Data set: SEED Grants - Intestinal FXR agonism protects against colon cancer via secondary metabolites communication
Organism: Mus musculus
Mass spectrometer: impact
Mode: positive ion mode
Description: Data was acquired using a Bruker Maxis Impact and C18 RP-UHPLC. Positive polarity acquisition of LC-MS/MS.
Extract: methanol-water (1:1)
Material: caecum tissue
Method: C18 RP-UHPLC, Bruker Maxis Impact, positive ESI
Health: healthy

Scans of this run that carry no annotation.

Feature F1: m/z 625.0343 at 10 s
{"mz_values": [622.0286, 623.0317, 540.0060, 477.9897, 558.0148, 475.9911, 393.9724, 541.0095, 415.9709],
 "intensity_values": [1000, 330, 140, 58, 39, 36, 36, 35, 32]}

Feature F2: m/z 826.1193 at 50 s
{"mz_values": [622.0289, 188.0701, 623.0311, 205.0968, 189.0729],
 "intensity_values": [1000, 298, 139, 83, 34]}

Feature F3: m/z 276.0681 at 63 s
{"mz_values": [276.0684, 258.0565, 149.0054, 190.0319, 232.0798, 216.0084, 217.0152, 137.0035, 191.0367, 106.0386, 172.0835, 204.0503, 150.0089, 177.0018, 171.0881, 167.0141, 164.9893, 233.0801, 165.9862, 146.0596, 218.0282, 167.0720, 215.0501, 198.0907, 130.0660, 132.1083, 152.0008, 160.0170, 233.1366, 144.0643, 111.0443, 148.0880, 221.1754, 133.0658, 170.0590, 110.1205],
 "intensity_values": [1000, 329, 277, 116, 111, 86, 56, 44, 39, 35, 31, 29, 28, 27, 26, 25, 23, 23, 21, 20, 19, 19, 19, 18, 18, 17, 16, 16, 16, 16, 16, 16, 15, 15, 15, 15]}

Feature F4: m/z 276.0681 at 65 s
{"mz_values": [276.0684, 149.0049, 258.0558, 217.0175, 190.0316, 232.0762, 259.0621, 199.0987, 191.0347, 216.0116, 189.0217, 167.0159, 163.0186, 121.0154, 114.0683, 146.0601, 150.0155, 130.0676, 219.0602, 170.0575, 233.1394, 234.0258, 178.0000, 137.0035, 118.0669, 105.0354, 99.0507, 87.0591, 144.0787, 143.0729, 100.0764, 233.0993, 177.1038, 131.0462, 157.0788, 201.1750],
 "intensity_values": [1000, 247, 200, 113, 77, 58, 46, 45, 45, 39, 32, 31, 30, 30, 30, 29, 28, 28, 25, 24, 22, 18, 18, 17, 16, 16, 16, 16, 16, 15, 15, 15, 14, 14, 14, 14]}

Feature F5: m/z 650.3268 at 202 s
{"mz_values": [321.1434, 303.1338, 322.1476, 304.1357, 319.1280, 261.1234, 589.2574, 140.0693, 323.1474, 320.1396, 301.1194, 273.1170],
 "intensity_values": [1000, 472, 141, 112, 90, 85, 65, 51, 46, 44, 32, 31]}

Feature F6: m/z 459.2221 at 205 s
{"mz_values": [185.1069, 213.0998, 298.1898, 158.0945, 227.1542, 351.0883, 308.0712, 299.1986, 167.0687, 261.1397, 144.0814, 130.0635, 329.1159, 112.1099, 197.0797, 323.0902, 168.0784, 303.0938, 282.0751, 245.0467, 169.0820, 170.0503, 186.1071, 234.1279, 371.1078, 202.0966, 217.0838, 383.1116, 196.0788, 327.1351, 324.0971, 325.1478, 173.1314, 178.0393, 110.0715, 214.1055],
 "intensity_values": [1000, 345, 332, 167, 123, 112, 105, 103, 93, 89, 80, 79, 78, 76, 75, 73, 72, 72, 72, 71, 68, 67, 65, 63, 61, 60, 59, 59, 59, 58, 54, 54, 53, 52, 51, 50]}

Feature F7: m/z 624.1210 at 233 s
{"mz_values": [622.0287, 540.0059, 558.0165, 477.9886, 393.9714],
 "intensity_values": [1000, 132, 50, 48, 31]}

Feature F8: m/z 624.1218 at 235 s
{"mz_values": [622.0287, 540.0056, 477.9879, 558.0163],
 "intensity_values": [1000, 134, 57, 41]}

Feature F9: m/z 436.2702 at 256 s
{"mz_values": [124.0392, 263.0769, 146.0975, 95.0876, 145.1024, 164.1205, 235.0764, 198.1346, 191.1423, 107.0477, 147.0515, 193.1233, 149.0149, 310.1014, 161.0971, 125.1036, 116.0709, 194.1127, 260.2105, 376.1542, 147.1182, 157.1016, 251.0425, 271.1600, 309.1818, 419.1193, 236.0351, 178.1244, 300.0645, 94.0376, 287.1901, 211.1278, 136.0764, 170.1049, 263.2507, 352.2467],
 "intensity_values": [1000, 161, 114, 76, 67, 66, 64, 63, 62, 61, 61, 61, 57, 57, 56, 53, 50, 50, 48, 48, 47, 47, 47, 47, 47, 46, 45, 44, 44, 43, 43, 42, 42, 42, 42, 42]}

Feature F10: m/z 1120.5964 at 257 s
{"mz_values": [415.2531, 197.1289, 219.1344, 169.1325, 298.1767, 173.1279, 201.1225, 397.2492, 983.1766, 416.2680, 937.3903, 613.8289, 260.1029, 229.1522, 528.3359, 889.9810, 865.9096, 298.1378, 1014.5164, 817.4247, 84.0773, 328.1891, 185.0871, 351.1695, 972.7869, 808.3627, 95.0500, 398.2443, 686.1748, 1080.3041, 624.2261, 733.3807, 968.5256, 229.1165, 258.1328, 86.0969],
 "intensity_values": [1000, 426, 391, 367, 216, 212, 150, 136, 120, 114, 109, 96, 95, 95, 94, 85, 82, 81, 79, 79, 78, 77, 76, 73, 73, 72, 72, 72, 71, 69, 68, 67, 65, 65, 65, 63]}

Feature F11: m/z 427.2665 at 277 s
{"mz_values": [427.2636, 245.1512, 355.2594, 119.0855, 425.2516, 201.1604, 319.2820, 116.0767, 189.1277, 353.2346, 147.1222, 211.1421, 223.0790, 125.0789, 320.2364, 372.2625, 126.0956, 356.2624, 301.2106, 181.0962, 198.9733, 293.2170, 339.2149, 233.1480, 81.0994, 286.1876, 318.2751, 227.1276, 287.1635, 243.0166, 153.0870, 228.1572, 185.1295, 342.2145, 167.0842, 281.0106],
 "intensity_values": [1000, 137, 135, 120, 107, 103, 94, 90, 90, 85, 78, 78, 73, 70, 69, 68, 66, 66, 65, 63, 63, 63, 61, 59, 58, 57, 56, 56, 55, 54, 53, 53, 52, 52, 51, 51]}

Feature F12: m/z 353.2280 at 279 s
{"mz_values": [353.2268, 119.0815, 145.0993, 199.1494, 171.1138, 147.1183, 351.2566, 159.1112, 217.0639, 253.0980, 213.1666, 174.1382, 120.0866, 131.0878, 351.1807, 235.1475, 157.0973, 95.0891, 188.1100, 133.0990, 140.1419, 273.1263, 161.1296, 297.1934, 342.1948, 328.1501, 151.1121, 81.0747, 117.0678, 259.1599, 286.1969, 142.0703, 206.1472, 255.2109, 323.1852, 228.1764],
 "intensity_values": [1000, 121, 106, 93, 73, 70, 68, 65, 60, 58, 58, 56, 55, 55, 55, 50, 48, 48, 48, 47, 46, 46, 46, 46, 46, 45, 44, 43, 43, 43, 42, 41, 41, 41, 41, 40]}

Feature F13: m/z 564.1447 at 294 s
{"mz_values": [564.1439, 505.1320, 506.1349, 446.1178, 562.1479, 503.1364, 507.1363, 504.1358],
 "intensity_values": [1000, 586, 200, 52, 52, 42, 34, 21]}

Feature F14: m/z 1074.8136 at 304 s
{"mz_values": [244.1282, 138.0535, 129.1020, 120.0791, 186.0799, 136.0770, 201.1225, 204.0901, 170.0545, 183.1434, 228.1369, 226.1189, 201.0868, 172.0689, 170.0830, 187.1428, 187.0674, 155.0794, 524.2442, 184.0700, 216.0941, 328.1178, 191.1193, 242.1476, 86.0981, 245.1340, 1071.5902, 214.1545, 233.1248, 230.1068, 246.1160, 126.0541, 256.0934, 137.0794, 760.5941, 314.1871],
 "intensity_values": [1000, 359, 247, 231, 227, 212, 180, 172, 168, 145, 142, 142, 140, 140, 138, 129, 129, 128, 127, 126, 125, 120, 120, 120, 117, 116, 115, 111, 111, 110, 108, 104, 104, 102, 102, 100]}

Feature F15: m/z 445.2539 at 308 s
{"mz_values": [137.0461, 271.2025, 445.2572, 351.1865, 175.1190, 173.1370, 252.2031, 107.0904, 172.1358, 125.0602, 427.2457, 159.0383, 353.1863, 237.1583, 181.0919, 214.1125, 255.2039, 176.1106, 213.1641, 336.7857, 201.9614, 213.1283, 220.0821, 120.0798, 190.8823, 121.1038, 236.1529, 303.1566, 186.1100, 97.0098, 144.0573, 163.1413, 285.1844, 307.2404, 316.2266, 147.0754],
 "intensity_values": [1000, 719, 679, 645, 542, 498, 492, 488, 468, 385, 375, 371, 364, 361, 351, 351, 345, 341, 334, 334, 331, 331, 331, 324, 321, 318, 318, 318, 314, 311, 311, 308, 304, 304, 304, 284]}

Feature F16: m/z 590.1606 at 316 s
{"mz_values": [590.1593, 531.1474, 532.1490, 588.1664, 472.1351, 529.1489, 533.1540],
 "intensity_values": [1000, 555, 144, 50, 44, 33, 32]}

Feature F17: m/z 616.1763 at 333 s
{"mz_values": [616.1754, 557.1621, 558.1655, 614.1820, 498.1478, 559.1688, 555.1656],
 "intensity_values": [1000, 477, 150, 51, 35, 30, 25]}

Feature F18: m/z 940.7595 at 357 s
{"mz_values": [187.1073, 129.1027, 120.0789, 136.0764, 209.0934, 159.0898, 188.1131, 201.1177, 138.0542, 298.1371, 84.0816, 499.2849, 244.0914, 204.0858, 846.4301, 167.0798, 466.2832, 593.2853, 240.0959, 399.1901, 740.4153, 287.1846, 311.1710, 469.2802, 215.1016, 754.4393, 215.1413, 198.0825, 455.2265, 230.1178, 314.1618, 214.1570, 471.2271, 889.6790, 185.1275, 126.0585],
 "intensity_values": [1000, 414, 347, 191, 191, 165, 164, 162, 138, 123, 117, 116, 105, 103, 94, 88, 85, 80, 79, 78, 77, 77, 75, 75, 74, 74, 74, 72, 72, 70, 70, 70, 70, 68, 68, 67]}

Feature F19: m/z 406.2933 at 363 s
{"mz_values": [360.2901, 406.2921, 165.0532, 137.0628, 161.0573, 362.3058, 175.0742, 193.0485, 343.2649, 164.0713, 361.2930, 404.2769, 149.0589, 150.0620, 176.0773, 189.0886, 175.0368, 347.2522, 133.0644, 226.2493, 344.2725, 329.2452, 147.0820, 181.0553, 212.2335, 130.0879, 147.0431, 195.0686, 123.0450, 151.0741, 146.0576, 147.1127, 108.0859, 145.0632, 290.9510, 166.0897],
 "intensity_values": [1000, 770, 429, 306, 263, 259, 252, 250, 218, 191, 187, 162, 162, 145, 118, 111, 102, 97, 95, 95, 95, 93, 92, 92, 92, 87, 85, 80, 79, 78, 77, 72, 67, 67, 66, 64]}

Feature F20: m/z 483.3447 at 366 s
{"mz_values": [483.3428, 481.3307, 163.0756, 188.0688, 368.1851, 109.1038, 480.3288, 184.0740, 159.0933, 119.0862, 146.1234, 342.1692, 335.2205, 334.1700, 248.1000, 137.0529, 123.1182, 423.7471, 163.1202, 299.2524, 376.3283, 112.1105, 287.0595, 287.8954, 480.3833, 273.1724, 423.3138, 388.3316, 391.8023, 154.0743, 171.1104, 185.0764, 259.1160, 446.8303, 320.1227, 422.0289],
 "intensity_values": [1000, 65, 33, 33, 32, 32, 31, 31, 27, 26, 26, 25, 25, 24, 24, 23, 23, 22, 22, 22, 22, 21, 21, 21, 21, 21, 20, 20, 20, 20, 19, 19, 18, 18, 18, 18]}

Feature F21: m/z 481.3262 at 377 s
{"mz_values": [481.3267, 119.0847, 140.0669, 95.0857, 229.1977, 479.3129, 149.1020, 192.1583, 143.0867, 93.0724, 300.1272, 463.3025, 319.2192, 231.1771, 177.9910, 132.0831, 343.1800, 137.1333, 135.0795, 288.8607, 185.1486, 189.9131, 205.1575, 151.0703, 175.1065, 198.9680, 135.1100, 443.2786, 369.1873, 105.0739, 123.1164, 184.0670, 379.8528, 279.9294, 325.1364, 192.1882],
 "intensity_values": [1000, 85, 77, 71, 63, 59, 56, 56, 53, 52, 48, 48, 48, 47, 47, 46, 46, 46, 43, 43, 42, 42, 42, 40, 40, 40, 38, 38, 37, 36, 36, 36, 36, 35, 35, 35]}

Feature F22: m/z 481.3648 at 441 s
{"mz_values": [481.3697, 165.0930, 155.0092, 204.1882, 147.1153, 163.1481, 149.1289, 435.3850, 119.0920, 259.9829, 148.1243, 191.0647, 365.3186, 138.0591, 353.2801, 205.1646, 229.1922, 98.9847, 181.9908, 343.3087, 158.9078, 195.1123, 179.1085, 415.0602, 243.1702, 479.3475, 219.1400, 325.2498, 386.1797, 191.1378, 235.2434, 331.7791, 109.1016, 245.1842, 171.1147, 177.1619],
 "intensity_values": [1000, 136, 99, 94, 91, 84, 83, 80, 79, 74, 70, 67, 67, 65, 65, 64, 64, 64, 64, 63, 61, 60, 58, 58, 58, 57, 56, 56, 56, 55, 55, 55, 54, 53, 52, 52]}

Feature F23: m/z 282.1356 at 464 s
{"mz_values": [222.1143, 252.1237, 215.1067, 214.0985, 207.0912, 229.1252, 231.1210, 223.1208, 195.0926, 208.0948, 221.1059, 234.1116, 206.0850, 209.1048, 226.0989, 243.1198, 201.0951, 200.0851, 220.1033, 172.8677, 196.0999, 228.8954, 233.1107, 194.0825, 181.0787, 205.0848, 192.8757, 132.0782, 249.1373, 187.0841, 253.1268, 213.0938, 224.1235, 144.1025, 227.1076, 130.0633],
 "intensity_values": [1000, 474, 453, 409, 334, 176, 148, 148, 129, 127, 117, 115, 105, 101, 99, 99, 86, 86, 59, 54, 54, 51, 51, 49, 47, 46, 44, 42, 41, 40, 38, 37, 37, 36, 36, 35]}

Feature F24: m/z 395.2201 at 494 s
{"mz_values": [174.9890, 189.0044, 170.9950, 176.9860, 173.0103, 177.0047, 185.0108, 148.9630, 131.0006, 191.0009, 199.0270, 203.0208, 116.9816, 313.1671, 157.0154, 367.1955, 181.0520, 172.9924, 213.0417, 167.0344, 209.0810, 187.0238, 158.9946, 140.9853, 155.0357, 184.9884, 143.0013, 147.0106, 161.0107, 149.0107, 145.0140, 134.9941, 156.9773, 144.9947, 118.9697, 331.1772],
 "intensity_values": [1000, 757, 341, 323, 315, 281, 273, 230, 210, 209, 209, 185, 183, 183, 166, 162, 158, 145, 124, 122, 121, 120, 119, 118, 117, 112, 111, 110, 109, 107, 105, 102, 102, 96, 95, 94]}

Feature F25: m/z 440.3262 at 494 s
{"mz_values": [440.3249, 158.0330, 305.2823, 150.0578, 105.0664, 118.9688, 176.9875, 138.0637, 199.0720, 179.0007, 237.1103, 351.1830, 193.0149, 160.0450, 329.1825, 178.0961, 214.0450, 176.0443, 164.0746, 230.0821, 143.9943, 184.8999, 347.1817, 193.1561, 96.0175, 120.9700, 126.0632, 212.9963, 156.1351, 146.1025, 374.1606, 183.0515, 367.1949, 294.3138, 161.1322, 213.0854],
 "intensity_values": [1000, 172, 146, 63, 53, 51, 49, 47, 46, 44, 39, 38, 37, 36, 35, 35, 34, 33, 33, 30, 30, 30, 29, 27, 27, 27, 27, 27, 27, 26, 26, 26, 26, 26, 25, 25]}

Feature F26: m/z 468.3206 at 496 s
{"mz_values": [468.3195, 319.2603, 172.0530, 213.0893, 173.0566, 190.0586, 152.0833, 164.1140, 205.1557, 320.2672, 163.1459, 246.0852, 189.0543, 301.8142, 139.1052, 189.0897, 174.9803, 169.9673, 272.9402, 240.9079, 186.1383, 140.0658, 273.9897, 174.8835, 151.0686, 154.8705, 191.0634, 177.0212, 191.1086, 231.0987, 365.0211, 229.1317, 156.8800, 171.0286, 188.9916, 202.1420],
 "intensity_values": [1000, 287, 66, 53, 52, 37, 34, 28, 28, 28, 22, 22, 22, 21, 20, 20, 20, 19, 18, 18, 18, 18, 18, 17, 17, 17, 17, 17, 17, 16, 16, 16, 16, 16, 15, 15]}

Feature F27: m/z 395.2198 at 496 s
{"mz_values": [174.9893, 189.0051, 170.9961, 148.9614, 177.0061, 176.9861, 158.9956, 181.0513, 145.0179, 156.9777, 191.0182, 185.0126, 367.1953, 130.9977, 173.0103, 203.0233, 147.0110, 116.9741, 191.0022, 167.0357, 153.0194, 118.9731, 157.0150, 195.0642, 199.0232, 163.0242, 349.1896, 158.0120, 142.9986, 149.0073, 213.0397, 169.0527, 190.0086, 175.0220, 165.0214, 313.1691],
 "intensity_values": [1000, 746, 318, 286, 284, 260, 217, 214, 199, 195, 194, 189, 187, 186, 178, 177, 175, 172, 167, 161, 156, 156, 154, 152, 151, 151, 146, 144, 134, 132, 120, 117, 115, 113, 110, 110]}

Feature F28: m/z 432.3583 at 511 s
{"mz_values": [151.0754, 414.3503, 191.1069, 189.0052, 150.0692, 415.3534, 140.9856, 211.0268, 213.0236, 229.0342, 158.0191, 186.9888, 145.1024, 157.0160, 169.0276, 152.0791, 174.9916, 189.0887, 188.9804, 215.0183, 181.0461, 205.0541, 159.0088, 183.0449, 235.1020, 183.0287, 165.0004, 171.0113, 168.9948, 153.0836, 192.1069, 203.0231, 163.0763, 179.0386, 153.0224, 265.0695],
 "intensity_values": [1000, 536, 373, 238, 236, 179, 173, 172, 164, 160, 150, 145, 143, 140, 130, 120, 119, 119, 116, 111, 110, 109, 108, 95, 95, 93, 92, 91, 91, 89, 87, 85, 83, 83, 81, 80]}

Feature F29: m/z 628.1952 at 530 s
{"mz_values": [355.0677, 299.0615, 223.0637, 285.0084, 359.0263, 357.0707, 281.0503, 225.0417, 356.0722, 303.0169, 300.0630, 373.0825, 341.0168, 268.9759, 227.0355, 267.0032, 429.0860, 226.0425, 301.0574, 207.1382, 286.0104, 625.4489, 167.0632, 224.0623, 371.1027, 360.0365, 168.0542, 611.4550, 333.2353, 207.0336, 247.0094, 211.0893, 261.1456, 343.0178, 297.0855, 374.0822],
 "intensity_values": [1000, 635, 457, 388, 294, 231, 220, 194, 193, 178, 172, 161, 124, 102, 101, 100, 90, 87, 82, 80, 78, 77, 77, 77, 69, 66, 62, 61, 60, 58, 58, 53, 52, 51, 47, 44]}

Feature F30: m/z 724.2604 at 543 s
{"mz_values": [683.2320, 685.2308, 684.2375, 101.0707, 686.2307, 667.2058],
 "intensity_values": [1000, 512, 346, 92, 91, 54]}

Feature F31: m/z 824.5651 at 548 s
{"mz_values": [494.2880, 252.2675, 253.2738, 286.0656, 495.2887, 350.2426, 270.2736, 190.9034, 476.2744, 555.8726, 266.2824, 807.5744, 364.2567, 176.0898, 313.2762, 207.0097, 415.2350, 806.5451, 199.0287, 659.4791, 527.6209, 514.8174, 431.1835, 433.3105, 385.2482, 254.2738, 395.2890, 580.2551, 267.2892, 284.2995, 178.0716, 486.6656, 232.1175, 335.1646, 637.0505, 221.9196],
 "intensity_values": [1000, 739, 290, 239, 219, 164, 120, 112, 104, 89, 88, 86, 76, 75, 73, 71, 69, 67, 64, 64, 61, 61, 59, 56, 55, 54, 54, 53, 52, 52, 51, 51, 51, 51, 51, 50]}

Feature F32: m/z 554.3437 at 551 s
{"mz_values": [310.2545, 172.0780, 355.2768, 554.3422, 409.3253, 317.0981, 156.0842, 311.2579, 410.3302, 154.0696, 453.2946, 356.2796, 200.0757, 216.0509, 318.0987, 173.0821, 118.0341, 436.3304, 415.2811, 510.3602, 312.2574, 182.0598, 508.3568, 271.0903, 225.1057, 454.2988, 272.2411, 157.0820, 309.2897, 283.1155, 319.0897, 455.2967, 300.0588, 227.0927, 313.2674, 144.0843],
 "intensity_values": [1000, 950, 889, 796, 642, 383, 357, 228, 214, 189, 159, 133, 133, 128, 111, 108, 101, 83, 79, 78, 74, 65, 64, 62, 52, 49, 47, 44, 41, 41, 41, 39, 39, 38, 35, 35]}

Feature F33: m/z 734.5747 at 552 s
{"mz_values": [282.2789, 554.5149, 184.0724, 264.2674, 300.2909, 572.5168, 555.5173, 536.5104, 355.2588, 283.2808, 270.2779, 573.5255, 207.1231, 537.5061, 356.2614, 252.2620, 265.2501, 123.1220, 318.2986, 151.1470, 322.2694, 310.3080, 378.3312, 249.1870, 118.0901, 406.3779, 277.1368, 241.1984, 194.0378, 397.2602, 346.7979, 587.3974, 563.4370, 461.7763, 219.9076, 617.3863],
 "intensity_values": [1000, 940, 907, 474, 452, 316, 298, 263, 136, 130, 129, 121, 108, 106, 98, 97, 90, 88, 85, 85, 83, 82, 82, 79, 77, 74, 71, 70, 69, 69, 69, 68, 66, 65, 65, 65]}

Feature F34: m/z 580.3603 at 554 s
{"mz_values": [336.2720, 381.2926, 580.3577, 172.0795, 154.0697, 435.3395, 156.0858, 337.2800, 317.0965, 479.3139, 216.0494, 436.3422, 155.0721, 382.2988, 217.0992, 318.1047, 534.3628, 225.1091, 173.0850, 299.0869, 308.3246, 383.2963, 202.0377, 463.3519, 437.3288, 95.0849, 536.3689, 153.0584, 91.0407, 201.0824, 292.1729, 123.0811, 200.0704, 337.1161, 100.0213, 281.2956],
 "intensity_values": [1000, 955, 952, 611, 418, 407, 392, 342, 333, 215, 162, 161, 134, 128, 95, 94, 93, 88, 85, 77, 75, 75, 72, 63, 62, 60, 58, 57, 54, 54, 54, 50, 50, 50, 49, 48]}

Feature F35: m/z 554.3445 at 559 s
{"mz_values": [310.2554, 172.0795, 554.3431, 355.2777, 409.3228, 317.0976, 156.0835, 311.2574, 154.0680, 356.2797, 118.0326, 173.0804, 410.3289, 508.3530, 271.0956, 510.3505, 372.2368, 318.1026, 453.2947, 182.0639, 174.0766, 146.0276, 309.2920, 312.2555, 216.0505, 200.0758, 215.0854, 138.0931, 127.0568, 157.0860, 299.0872, 357.2787, 174.0052, 243.0815, 158.0827, 509.3609],
 "intensity_values": [1000, 809, 631, 504, 451, 440, 363, 212, 201, 159, 107, 95, 92, 91, 83, 80, 78, 64, 58, 54, 53, 49, 48, 43, 43, 43, 39, 39, 39, 38, 37, 35, 34, 34, 33, 31]}

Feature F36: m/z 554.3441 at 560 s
{"mz_values": [172.0781, 310.2569, 554.3437, 409.3252, 317.0941, 156.0851, 154.0676, 355.2776, 311.2585, 216.0515, 356.2780, 410.3288, 510.3478, 182.0609, 453.2950, 508.3441, 318.0994, 118.0351, 253.0857, 312.2477, 174.0703, 200.0768, 296.2557, 372.2403, 197.1299, 357.2764, 436.3520, 271.0906, 100.0236, 217.0987, 237.1104, 109.1020, 454.2983, 284.2884, 115.0263, 509.3708],
 "intensity_values": [1000, 907, 677, 549, 480, 377, 348, 340, 290, 183, 111, 105, 96, 89, 85, 81, 80, 72, 70, 67, 67, 63, 59, 59, 58, 58, 55, 55, 52, 51, 50, 47, 46, 43, 42, 39]}

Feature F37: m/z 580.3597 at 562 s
{"mz_values": [336.2711, 172.0789, 580.3631, 381.2929, 156.0836, 435.3383, 317.1004, 337.2740, 154.0667, 436.3412, 173.0830, 479.3148, 382.2917, 118.0343, 536.3743, 146.0255, 271.0909, 398.2521, 383.2907, 480.3150, 213.0481, 157.0876, 216.0544, 537.4027, 264.2704, 462.3520, 200.0744, 225.1048, 299.0882, 183.0675],
 "intensity_values": [1000, 688, 606, 479, 298, 283, 268, 246, 178, 165, 144, 138, 131, 107, 86, 76, 66, 56, 52, 49, 46, 42, 41, 38, 37, 37, 36, 33, 33, 32]}

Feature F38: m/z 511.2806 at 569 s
{"mz_values": [142.9393, 286.1345, 198.9871, 166.0993, 251.1318, 213.0392, 145.0991, 287.8055, 80.9473, 149.1294, 235.0990, 123.1152, 155.1434, 252.2212],
 "intensity_values": [1000, 298, 259, 247, 235, 232, 220, 220, 213, 208, 205, 200, 188, 188]}

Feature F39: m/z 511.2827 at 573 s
{"mz_values": [142.9383, 160.9489, 144.9358, 268.2216, 231.2174, 271.1645, 421.7980, 325.0757, 255.0462, 409.2444, 179.1048, 149.0100, 118.9844, 162.9560, 218.1960, 370.3655, 254.8596, 109.1017, 272.2587],
 "intensity_values": [1000, 118, 113, 75, 70, 68, 68, 67, 66, 62, 60, 59, 58, 58, 58, 58, 57, 57, 56]}

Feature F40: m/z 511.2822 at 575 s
{"mz_values": [142.9379, 160.9506, 144.9338, 247.2511, 256.1085, 173.1268, 262.2462, 443.2996, 268.2890, 111.1160, 464.3430, 95.0815, 109.1039, 217.1921, 135.1170, 251.0609, 340.2644, 355.0947, 230.1571],
 "intensity_values": [1000, 94, 61, 57, 55, 53, 53, 52, 52, 51, 50, 46, 43, 43, 43, 41, 41, 39, 39]}
